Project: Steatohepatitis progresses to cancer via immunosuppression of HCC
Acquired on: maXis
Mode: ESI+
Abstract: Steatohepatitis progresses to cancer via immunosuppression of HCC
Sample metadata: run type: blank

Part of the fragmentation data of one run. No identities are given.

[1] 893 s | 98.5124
78.000; 20
86.005; 6
87.004; 100
88.005; 6
90.949; 4
95.013; 4
96.010; 59

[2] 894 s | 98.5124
78.000; 24
86.008; 7
87.005; 100
95.012; 9
96.009; 68

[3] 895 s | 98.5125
78.000; 17
86.007; 8
87.005; 100
90.949; 8
95.012; 6
96.010; 58

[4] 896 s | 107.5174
77.001; 17
84.016; 17
86.006; 100
87.004; 16
88.955; 18
89.992; 13
93.020; 13
94.018; 12
95.014; 25
96.004; 13

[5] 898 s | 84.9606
84.960; 100

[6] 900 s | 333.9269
190.871; 35
200.870; 23
204.890; 28
222.899; 54
240.910; 40
249.884; 23
263.899; 29
291.903; 31
308.896; 48
309.907; 100
